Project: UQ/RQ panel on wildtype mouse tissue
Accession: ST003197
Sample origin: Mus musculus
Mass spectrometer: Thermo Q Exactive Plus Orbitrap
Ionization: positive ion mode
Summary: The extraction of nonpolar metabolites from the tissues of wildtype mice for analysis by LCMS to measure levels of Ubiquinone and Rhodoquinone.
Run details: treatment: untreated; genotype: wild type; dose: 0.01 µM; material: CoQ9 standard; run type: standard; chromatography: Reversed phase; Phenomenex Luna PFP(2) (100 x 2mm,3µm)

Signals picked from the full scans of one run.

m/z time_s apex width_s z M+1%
786.6 61 2.3e5 6 - -
760.6 61 1.6e5 2 - -
761.6 62 7.5e4 4 - -
761.6 65 7.6e4 4 - -
628.5 66 5.7e4 17 - -
758.6 66 6.2e4 4 - -
786.6 68 2.3e5 7 - -
627.5 68 1.3e5 8 - -
758.6 69 6.0e4 3 - -
761.6 70 7.2e4 2 - -
758.6 70 6.0e4 3 - -
761.6 72 6.9e4 1 - -
786.6 72 2.3e5 4 - -
627.5 74 1.2e5 3 - -
761.6 74 7.4e4 5 1 56
758.6 76 6.1e4 4 - -
761.6 77 7.1e4 1 - -
786.6 77 2.2e5 3 - -
760.6 79 1.7e5 21 1 43
786.6 80 2.3e5 2 - -
761.6 81 7.2e4 2 - -
761.6 82 6.9e4 1 - -
786.6 83 2.3e5 3 - -
627.5 83 1.3e5 8 - -
758.6 83 6.0e4 1 - -
627.5 86 1.3e5 6 - -
836.5 86 6.9e4 20 - -
761.6 87 7.2e4 1 1 54
758.6 87 5.8e4 2 - -
761.6 88 7.3e4 1 - -
786.6 89 2.3e5 1 - -
663.5 89 6.0e4 1 1 65
761.6 89 7.1e4 3 - -
786.6 90 2.2e5 1 - -
663.5 91 5.6e4 2 - -
627.5 91 1.2e5 5 - -
786.6 92 2.1e5 2 - -
758.6 92 6.0e4 4 - -
758.6 93 5.5e4 1 - -
786.6 93 2.2e5 1 - -
761.6 94 6.4e4 1 - -
761.6 95 7.1e4 3 - -
904.6 96 6.6e4 20 - -
786.6 96 2.2e5 4 - -
812.6 98 5.5e4 25 - -
786.6 98 2.2e5 2 - -
627.5 99 1.3e5 2 - -
904.6 99 6.7e4 1 - -
760.6 100 1.6e5 16 1 46
904.6 100 6.5e4 2 - -
786.6 100 2.3e5 3 - -
627.5 100 1.5e5 2 - -
663.5 100 6.7e4 3 - -
758.6 101 5.9e4 5 - -
904.6 103 6.7e4 2 - -
663.5 103 7.5e4 1 1 58
758.6 103 5.9e4 2 - -
786.6 104 2.2e5 3 - -
627.5 104 1.5e5 4 - -
836.5 104 7.4e4 18 - -
904.6 105 7.2e4 2 - -
786.6 106 2.0e5 2 - -
904.6 106 7.1e4 1 - -
758.6 107 5.7e4 2 - -
761.6 108 6.3e4 2 - -
904.6 108 7.6e4 4 - -
761.6 108 6.2e4 1 - -
627.5 108 1.5e5 5 - -
786.6 109 2.0e5 1 - -
761.6 110 6.0e4 2 - -
786.6 110 1.9e5 1 - -
628.5 110 6.9e4 42 1 60
786.6 111 1.9e5 1 - -
663.5 111 6.1e4 2 - -
904.6 111 6.7e4 2 - -
760.6 113 1.1e5 2 - -
786.6 114 1.9e5 1 - -
786.6 115 2.1e5 1 - -
761.6 115 6.3e4 3 1 55
761.6 116 6.8e4 2 - -
786.6 117 2.1e5 1 - -
758.6 118 5.6e4 4 - -
761.6 118 7.1e4 2 - -
758.6 118 6.3e4 5 - -
786.6 118 2.1e5 2 - -
761.6 119 7.0e4 2 - -
761.6 122 6.6e4 1 - -
836.5 122 5.9e4 11 - -
786.6 122 2.1e5 3 - -
761.6 124 7.1e4 2 - -
760.6 124 1.5e5 11 - -
758.6 124 6.0e4 2 1 54
786.6 125 2.1e5 1 - -
663.5 126 5.5e4 15 - -
761.6 126 6.7e4 2 - -
786.6 127 2.1e5 3 - -
761.6 127 6.8e4 1 - -
758.6 127 5.7e4 3 - -
761.6 129 6.8e4 2 - -
786.6 129 2.2e5 2 - -
836.5 129 6.3e4 5 - -
760.6 130 1.5e5 7 1 46
786.6 131 2.1e5 2 - -
761.6 131 6.7e4 1 - -
627.5 133 1.2e5 9 - -
760.6 133 1.5e5 13 1 46
758.6 133 6.0e4 8 - -
786.6 133 2.1e5 2 - -
628.5 135 5.6e4 24 - -
786.6 138 2.0e5 1 - -
758.6 138 5.7e4 2 - -
786.6 139 2.1e5 1 - -
627.5 139 1.2e5 5 - -
758.6 140 5.5e4 1 - -
836.5 140 6.0e4 11 - -
663.5 140 5.5e4 10 - -
786.6 141 2.1e5 2 - -
758.6 141 5.6e4 2 - -
761.6 142 6.1e4 1 - -
786.6 143 2.0e5 1 - -
627.5 143 1.3e5 1 - -
761.6 144 6.4e4 2 - -
786.6 145 2.0e5 3 - -
761.6 145 6.4e4 2 - -
760.6 147 1.5e5 3 1 47
786.6 148 2.0e5 1 - -
836.5 148 5.8e4 2 - -
786.6 149 2.0e5 3 - -
760.6 149 1.4e5 2 - -
758.6 149 6.5e4 16 - -
761.6 149 6.4e4 1 - -
761.6 151 6.7e4 1 - -
761.6 152 6.6e4 1 1 57
628.5 152 5.6e4 11 - -
761.6 153 6.4e4 1 - -
760.6 154 1.5e5 16 - -
627.5 154 1.3e5 7 - -
761.6 155 6.4e4 3 - -
786.6 155 2.0e5 3 - -
836.5 156 5.7e4 4 - -
786.6 157 2.0e5 3 - -
663.5 157 6.0e4 2 1 59
761.6 158 6.0e4 1 - -
761.6 159 6.8e4 1 - -
786.6 159 2.0e5 1 - -
761.6 160 6.1e4 0 - -
627.5 160 1.1e5 1 - -
761.6 161 6.1e4 1 - -
761.6 162 6.4e4 2 - -
627.5 162 1.2e5 2 - -
786.6 162 2.0e5 3 - -
761.6 164 6.3e4 1 - -
786.6 164 2.0e5 3 - -
761.6 165 6.1e4 2 - -
761.6 166 6.1e4 5 - -
836.5 167 5.7e4 8 - -
758.6 167 5.4e4 4 - -
760.6 167 1.3e5 3 - -
786.6 167 1.9e5 2 - -
627.5 168 1.3e5 2 - -
760.6 168 1.3e5 2 - -
836.5 169 5.9e4 2 - -
786.6 170 1.8e5 2 - -
786.6 171 1.9e5 1 - -
760.6 172 1.3e5 2 - -
786.6 172 2.0e5 3 - -
627.5 172 1.2e5 1 - -
836.5 173 5.7e4 4 - -
758.6 173 5.9e4 4 - -
761.6 173 6.5e4 1 - -
758.6 174 5.5e4 1 - -
627.5 176 1.2e5 21 - -
761.6 176 6.4e4 2 - -
836.5 176 5.5e4 2 - -
786.6 176 1.9e5 1 - -
786.6 179 1.9e5 7 - -
761.6 180 6.0e4 2 - -
786.6 191 1.9e5 6 - -
761.6 193 6.6e4 15 - -
786.6 194 1.9e5 3 - -
627.5 194 1.1e5 6 - -
786.6 200 1.8e5 3 - -
786.6 202 1.8e5 7 - -
786.6 208 1.9e5 9 - -
761.6 210 6.3e4 5 - -
786.6 215 1.9e5 7 - -
663.5 215 6.2e4 36 - -
786.6 228 2.2e5 6 - -
761.6 229 7.2e4 20 1 59
627.5 230 1.2e5 17 - -
786.6 233 3.1e5 5 - -
628.5 234 6.6e4 76 - -
786.6 235 3.6e5 2 - -
627.5 235 1.5e5 7 1 44
761.6 236 1.3e5 7 1 51
810.6 236 1.1e5 17 1 50
904.6 236 7.3e4 88 - -
782.6 236 5.4e4 17 1 52
816.7 237 6.5e4 16 - -
786.6 239 4.4e5 10 1 46
812.6 239 1.2e5 14 1 37
836.5 239 1.0e5 17 1 54
784.6 239 6.7e4 18 1 43
788.6 239 3.8e5 17 1 48
760.6 239 2.8e5 18 1 44
815.7 239 1.3e5 17 - -
758.6 239 1.2e5 19 - -
814.6 240 1.2e5 14 - -
663.5 243 1.4e5 10 - -
620.4 243 5.8e4 3 - -
634.4 243 5.4e4 4 - -
796.6 243 8.8e4 2 1 17
675.7 244 4.2e5 2 1 49
796.6 245 1.8e5 2 1 54
685.5 245 6.2e4 2 - -
629.2 245 6.7e5 2 1 31
630.2 245 5.0e5 2 1 41
663.5 245 2.4e5 8 - -
812.5 245 1.5e5 7 1 55
787.6 245 1.1e5 4 - -
761.6 245 7.8e4 4 - -
775.6 245 7.0e4 4 1 52
753.6 245 5.6e4 3 1 47
620.4 246 7.2e4 10 - -
634.4 246 7.0e4 21 - -
604.5 247 5.5e4 2 1 47
628.5 250 8.4e4 12 1 39
672.5 250 7.5e4 15 1 48
870.5 250 3.3e5 2 1 59
962.7 250 3.2e5 2 1 68
945.6 250 1.3e5 2 1 71
948.6 250 1.0e5 2 1 57
603.5 250 9.0e4 13 - -
642.5 250 6.3e4 13 - -
602.5 250 5.9e4 2 - -
635.5 250 5.6e4 14 - -
662.0 252 9.9e4 4 - -
632.5 253 1.4e5 6 1 43
685.4 253 5.8e4 6 - -
619.5 253 5.5e4 11 - -
856.5 253 8.1e4 8 1 57
735.5 253 7.8e4 6 1 63
706.5 253 6.9e4 12 - -
764.6 254 5.8e4 12 1 51
702.2 255 1.2e6 2 1 67
704.2 255 6.4e5 2 1 3
690.5 255 3.3e5 8 1 44
705.2 255 2.8e5 2 1 46
663.5 255 2.5e5 7 - -
661.5 255 1.6e5 11 1 43
632.5 255 1.5e5 10 - -
934.6 255 1.2e5 4 1 70
633.0 255 9.9e4 7 - -
677.5 255 7.3e4 12 - -
607.4 255 6.5e4 2 1 33
612.6 255 5.5e4 6 1 32
674.5 255 3.7e5 2 1 51
702.5 255 8.1e4 3 1 48
662.0 256 1.1e5 4 - -
962.6 256 8.9e4 5 1 72
720.5 256 8.3e4 10 - -
719.5 258 1.6e5 6 - -
720.0 258 1.3e5 10 1 25
633.0 258 8.4e4 6 1 25
748.6 259 1.6e5 9 1 48
691.0 259 1.3e5 10 1 22
662.0 259 1.1e5 5 1 22
631.5 259 1.0e5 2 - -
749.1 259 1.3e5 9 1 25
776.2 259 7.5e4 2 - -
777.6 261 1.2e5 8 - -
695.4 261 6.4e4 2 - -
807.1 261 8.6e4 7 1 29
696.5 261 7.3e4 3 1 51
603.5 261 5.9e4 6 - -
776.2 262 6.0e5 2 1 72
778.2 262 3.5e5 2 1 50
679.5 262 1.8e5 3 - -
680.5 262 1.4e5 19 - -
724.5 262 6.3e4 3 1 52
806.6 263 1.0e5 8 1 55
702.4 263 7.2e4 28 - -
778.6 263 7.0e4 9 - -
836.1 263 6.5e4 7 - -
835.6 263 7.8e4 7 1 56
704.6 264 1.2e5 2 - -
705.6 264 1.5e5 3 1 27
603.5 264 7.2e4 8 - -
659.5 266 5.9e4 4 - -
612.6 266 7.7e4 17 - -
909.7 266 7.2e4 19 - -
660.5 269 1.3e5 2 1 54
850.3 270 4.5e5 3 1 84
852.3 270 3.3e5 3 1 49
712.5 271 7.6e4 2 1 51
652.4 272 7.4e4 3 1 48
607.4 273 1.9e5 2 1 22
608.4 273 9.5e4 2 1 17
624.4 273 9.4e4 2 - -
652.5 273 8.0e4 4 1 45
631.5 274 1.5e5 2 1 47
607.4 274 1.1e5 4 1 36
659.5 274 1.0e5 2 1 44
792.6 275 7.3e4 4 1 56
620.3 275 8.9e4 3 - -
618.3 276 1.8e5 3 1 38
647.5 277 1.7e5 3 1 52
603.5 277 8.4e4 10 1 52
610.6 278 6.9e4 4 1 42
663.5 279 1.3e6 2 1 50
614.6 279 6.5e4 32 - -
663.4 279 2.7e6 2 1 23
664.5 279 1.3e6 2 - -
737.5 279 2.4e5 2 - -
710.5 280 4.3e5 2 - -
608.4 280 5.8e4 2 - -
680.5 280 4.8e6 2 1 47
708.5 280 3.4e6 3 - -
924.3 280 1.4e5 3 1 90
618.6 280 5.7e4 4 1 39
685.4 281 2.0e6 2 - -
623.4 281 5.2e5 3 1 40
724.5 281 1.4e5 3 1 46
696.5 281 1.0e5 3 1 45
906.7 281 8.9e4 6 - -
679.5 281 6.0e4 4 - -
665.5 282 3.1e6 4 1 27
797.4 282 1.6e5 4 - -
752.5 282 1.6e5 7 - -
773.6 282 1.5e5 4 1 71
766.4 282 1.0e5 4 1 20
706.5 282 1.0e5 6 1 49
892.7 282 9.3e4 10 - -
920.7 282 7.5e4 10 - -
767.4 282 6.4e4 4 1 26
934.7 282 5.7e4 10 - -
664.5 283 1.9e7 3 1 25
681.5 283 5.7e6 4 1 25
685.4 283 4.7e6 4 1 47
701.4 283 3.4e6 4 1 22
736.5 283 2.4e6 5 1 51
702.4 283 1.5e6 2 1 40
607.4 283 1.3e6 4 1 25
726.5 283 9.6e5 4 1 53
732.9 283 5.6e5 3 1 56
733.4 283 5.2e5 3 1 26
608.4 283 4.9e5 3 1 21
807.4 283 3.3e5 4 1 68
663.7 283 2.7e5 4 1 19
732.5 283 2.5e5 4 - -
806.4 283 2.0e5 4 1 5
754.0 283 2.0e5 2 1 32
753.0 283 1.8e5 3 - -
753.4 283 1.8e5 2 1 69
691.9 283 1.6e5 3 1 51
975.8 283 1.5e5 6 1 77
664.7 283 1.3e5 4 - -
692.4 283 1.2e5 3 1 26
796.4 283 1.0e5 4 - -
663.8 283 9.8e4 4 1 53
691.4 283 9.7e4 3 - -
647.4 283 8.6e4 4 1 67
712.9 283 6.0e4 2 - -
663.5 283 4.1e7 2 1 0
680.5 283 1.2e7 3 1 0
708.5 283 4.9e6 4 1 49
762.6 283 3.8e5 5 1 53
792.6 283 3.2e5 5 1 59
663.2 283 2.7e5 4 1 51
798.4 283 1.3e5 4 1 74
750.5 284 7.1e5 7 1 52
731.5 284 2.6e5 7 - -
836.6 284 2.4e5 5 1 59
722.5 284 1.4e5 7 1 56
832.5 284 9.6e4 4 - -
861.6 284 5.6e4 7 - -
833.6 285 1.0e5 3 1 61
632.6 285 7.4e4 5 1 34
620.4 285 6.9e4 58 - -
895.7 286 1.0e5 34 1 61
603.5 286 6.7e4 5 - -
614.6 286 5.7e4 8 - -
610.6 286 5.6e4 2 1 21
612.6 287 7.9e4 3 1 44
690.6 287 5.7e4 5 - -
664.5 290 5.6e5 4 - -
646.6 290 7.6e4 4 1 48
681.5 291 2.4e5 3 - -
610.6 291 1.2e5 6 1 40
612.6 292 7.2e4 7 - -
681.5 293 1.9e5 6 - -
603.5 294 1.6e5 4 1 15
610.6 295 2.3e5 3 1 40
751.4 295 1.9e5 2 - -
604.6 295 7.4e4 2 - -
647.4 296 6.2e5 4 - -
602.6 296 8.1e4 4 - -
998.3 296 1.9e5 3 1 82
895.7 296 1.1e5 7 - -
612.6 296 9.9e4 4 1 38
